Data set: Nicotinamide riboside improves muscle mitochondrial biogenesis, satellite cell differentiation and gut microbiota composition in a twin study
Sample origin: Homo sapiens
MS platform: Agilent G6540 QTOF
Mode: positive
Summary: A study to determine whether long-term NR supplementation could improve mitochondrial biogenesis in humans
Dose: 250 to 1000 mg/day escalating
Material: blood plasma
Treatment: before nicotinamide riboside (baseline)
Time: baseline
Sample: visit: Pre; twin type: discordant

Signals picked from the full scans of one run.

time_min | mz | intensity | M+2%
3.61 | 364.305 | 4.9e2 | -
3.61 | 290.905 | 4.7e2 | -
3.61 | 498.399 | 4.1e2 | -
3.61 | 309.298 | 3.9e2 | -
3.61 | 815.716 | 3.8e2 | -
3.62 | 337.143 | 1.5e3 | -
3.62 | 658.509 | 9.6e2 | -
3.62 | 358.093 | 5.2e2 | -
3.62 | 323.051 | 5.2e2 | -
3.62 | 798.777 | 4.8e2 | -
3.62 | 522.352 | 4.4e2 | -
3.62 | 209.199 | 3.8e2 | -
3.63 | 600.468 | 1.1e3 | -
3.63 | 244.788 | 8.4e2 | -
3.63 | 248.781 | 7.7e2 | -
3.63 | 199.129 | 7.1e2 | -
3.63 | 350.111 | 6.7e2 | -
3.63 | 520.335 | 4.6e2 | -
3.63 | 272.232 | 4.5e2 | -
3.63 | 300.201 | 4.3e2 | -
3.63 | 305.046 | 4.1e2 | -
3.63 | 307.060 | 4.0e2 | -
3.64 | 408.368 | 2.1e3 | -
3.64 | 122.081 | 9.5e2 | -
3.64 | 378.321 | 7.5e2 | -
3.64 | 322.713 | 7.5e2 | -
3.64 | 157.134 | 6.4e2 | -
3.64 | 234.222 | 5.5e2 | -
3.64 | 299.141 | 4.7e2 | -
3.64 | 172.851 | 4.7e2 | -
3.65 | 350.326 | 2.1e3 | -
3.65 | 375.097 | 8.5e2 | -
3.65 | 708.494 | 6.3e2 | -
3.65 | 266.226 | 5.0e2 | -
3.65 | 819.706 | 4.7e2 | -
3.65 | 452.608 | 4.6e2 | -
3.65 | 794.781 | 4.4e2 | -
3.65 | 150.112 | 4.3e2 | -
3.66 | 395.356 | 1.2e3 | -
3.66 | 244.190 | 8.3e2 | -
3.66 | 702.536 | 5.6e2 | -
3.66 | 402.100 | 4.8e2 | -
3.66 | 347.316 | 4.0e2 | -
3.66 | 440.355 | 3.9e2 | -
3.67 | 540.447 | 1.7e3 | -
3.67 | 840.644 | 3.7e2 | -
3.68 | 453.397 | 6.7e2 | -
3.68 | 322.286 | 6.2e2 | -
3.68 | 288.229 | 5.1e2 | -
3.68 | 251.182 | 4.7e2 | -
3.68 | 227.212 | 4.6e2 | -
3.68 | 174.125 | 3.8e2 | -
3.69 | 288.290 | 2.0e3 | -
3.69 | 707.491 | 8.7e2 | -
3.69 | 264.755 | 7.3e2 | -
3.69 | 243.135 | 6.3e2 | -
3.69 | 181.170 | 6.1e2 | -
3.69 | 365.344 | 5.9e2 | -
3.69 | 601.470 | 4.3e2 | -
3.69 | 280.238 | 4.0e2 | -
3.69 | 408.331 | 3.8e2 | -
3.70 | 556.442 | 1.7e3 | -
3.70 | 273.048 | 1.2e3 | -
3.70 | 644.493 | 7.5e2 | -
3.70 | 168.123 | 6.6e2 | -
3.70 | 394.649 | 6.5e2 | -
3.70 | 409.375 | 5.3e2 | -
3.70 | 213.197 | 4.8e2 | -
3.70 | 142.097 | 4.4e2 | -
3.71 | 364.342 | 1.4e3 | -
3.71 | 109.075 | 5.8e2 | -
3.71 | 103.050 | 5.0e2 | -
3.71 | 227.155 | 5.0e2 | -
3.71 | 181.134 | 4.7e2 | -
3.71 | 196.143 | 4.4e2 | -
3.72 | 131.118 | 1.1e3 | -
3.72 | 213.140 | 5.8e2 | -
3.72 | 114.091 | 5.6e2 | -
3.72 | 688.524 | 5.2e2 | -
3.72 | 402.096 | 5.2e2 | -
3.72 | 148.111 | 4.2e2 | -
3.72 | 111.091 | 3.8e2 | -
3.73 | 227.174 | 1.4e3 | -
3.73 | 659.512 | 6.9e2 | -
3.73 | 285.298 | 6.7e2 | -
3.73 | 139.050 | 5.3e2 | -
3.73 | 205.126 | 4.4e2 | -
3.74 | 422.304 | 5.1e2 | -
3.74 | 601.464 | 4.7e2 | -
3.75 | 380.337 | 1.8e3 | -
3.75 | 311.314 | 9.3e2 | -
3.75 | 210.159 | 7.2e2 | -
3.75 | 372.273 | 4.5e2 | -
3.76 | 439.382 | 1.4e3 | -
3.76 | 171.150 | 5.4e2 | -
3.77 | 286.129 | 1.7e3 | -
3.77 | 557.445 | 6.2e2 | -
3.77 | 202.917 | 4.7e2 | -
3.77 | 243.207 | 4.6e2 | -
3.78 | 164.075 | 7.7e2 | -
3.78 | 428.382 | 5.8e2 | -
3.78 | 153.102 | 4.9e2 | -
3.79 | 496.420 | 2.1e3 | -
3.79 | 212.143 | 1.2e3 | -
3.79 | 147.048 | 6.4e2 | -
3.80 | 527.435 | 1.3e3 | -
3.80 | 453.400 | 8.3e2 | -
3.80 | 334.304 | 4.0e2 | -
3.81 | 469.393 | 8.2e2 | -
3.81 | 319.282 | 6.3e2 | -
3.81 | 172.098 | 4.3e2 | -
3.82 | 257.222 | 5.6e2 | -
3.82 | 585.476 | 4.5e2 | -
3.83 | 664.457 | 9.7e2 | -
3.83 | 351.329 | 6.7e2 | -
3.83 | 251.154 | 5.8e2 | -
3.83 | 410.350 | 5.2e2 | -
3.84 | 243.288 | 1.1e3 | -
3.84 | 497.424 | 7.8e2 | -
3.84 | 466.293 | 3.7e2 | -
3.85 | 312.325 | 9.6e2 | -
3.85 | 333.300 | 8.2e2 | -
3.85 | 242.222 | 5.9e2 | -
3.85 | 208.169 | 5.2e2 | -
3.85 | 272.234 | 4.9e2 | -
3.85 | 195.148 | 4.5e2 | -
3.85 | 156.114 | 4.3e2 | -
3.86 | 202.155 | 2.0e3 | -
3.86 | 182.058 | 1.6e3 | -
3.86 | 377.326 | 1.0e3 | -
3.86 | 96.922 | 9.6e2 | -
3.86 | 409.371 | 8.1e2 | -
3.86 | 203.064 | 7.5e2 | -
3.86 | 378.322 | 7.5e2 | -
3.86 | 287.198 | 6.8e2 | -
3.86 | 166.083 | 4.8e2 | -
3.86 | 98.919 | 4.6e2 | -
3.87 | 175.108 | 1.8e3 | -
3.87 | 358.092 | 6.9e2 | -
3.87 | 256.174 | 5.6e2 | -
3.87 | 170.129 | 3.8e2 | -
3.88 | 464.191 | 9.8e2 | -
3.88 | 628.498 | 8.4e2 | -
3.88 | 199.130 | 7.5e2 | -
3.88 | 557.448 | 6.2e2 | -
3.88 | 541.449 | 5.6e2 | -
3.88 | 224.128 | 5.1e2 | -
3.88 | 181.133 | 4.8e2 | -
3.88 | 223.215 | 4.0e2 | -
3.88 | 319.285 | 3.7e2 | -
3.89 | 158.154 | 7.4e2 | -
3.89 | 484.404 | 4.7e2 | -
3.90 | 468.389 | 2.2e3 | -
3.90 | 244.191 | 9.9e2 | -
3.90 | 251.185 | 5.6e2 | -
3.90 | 440.377 | 4.3e2 | -
3.90 | 392.293 | 3.9e2 | -
3.91 | 308.295 | 1.5e3 | -
3.91 | 288.230 | 4.7e2 | -
3.91 | 440.383 | 4.6e2 | -
3.91 | 141.101 | 4.2e2 | -
3.92 | 428.336 | 7.3e2 | -
3.92 | 300.205 | 5.2e2 | -
3.92 | 229.196 | 4.6e2 | -
3.92 | 214.181 | 4.3e2 | -
3.93 | 336.313 | 1.0e3 | -
3.93 | 136.112 | 1.0e3 | -
3.93 | 200.129 | 7.5e2 | -
3.93 | 139.050 | 4.9e2 | -
3.93 | 141.067 | 4.8e2 | -
3.94 | 391.341 | 7.5e2 | -
3.94 | 672.525 | 4.6e2 | -
3.94 | 319.283 | 4.5e2 | -
3.95 | 213.196 | 6.9e2 | -
3.95 | 289.292 | 6.5e2 | -
3.95 | 364.304 | 5.8e2 | -
3.95 | 281.090 | 5.2e2 | -
3.95 | 157.170 | 5.0e2 | -
3.95 | 325.200 | 3.9e2 | -
3.96 | 228.196 | 2.2e3 | -
3.96 | 322.285 | 7.9e2 | -
3.96 | 226.181 | 7.0e2 | -
3.96 | 378.329 | 5.4e2 | -
3.96 | 385.352 | 5.3e2 | -
3.96 | 251.153 | 5.1e2 | -
3.96 | 123.054 | 4.2e2 | -
3.97 | 146.117 | 7.0e2 | -
3.97 | 675.677 | 3.7e2 | -
3.98 | 227.174 | 1.3e3 | -
3.98 | 122.055 | 9.0e2 | -
3.98 | 181.135 | 5.7e2 | -
3.98 | 392.288 | 3.9e2 | -
3.99 | 378.326 | 7.9e2 | -
3.99 | 454.372 | 5.8e2 | -
3.99 | 181.171 | 5.0e2 | -
3.99 | 165.111 | 4.0e2 | -
4.00 | 663.454 | 1.9e3 | -
4.00 | 364.306 | 5.0e2 | -
4.00 | 283.175 | 4.9e2 | -
4.01 | 139.123 | 1.4e3 | -
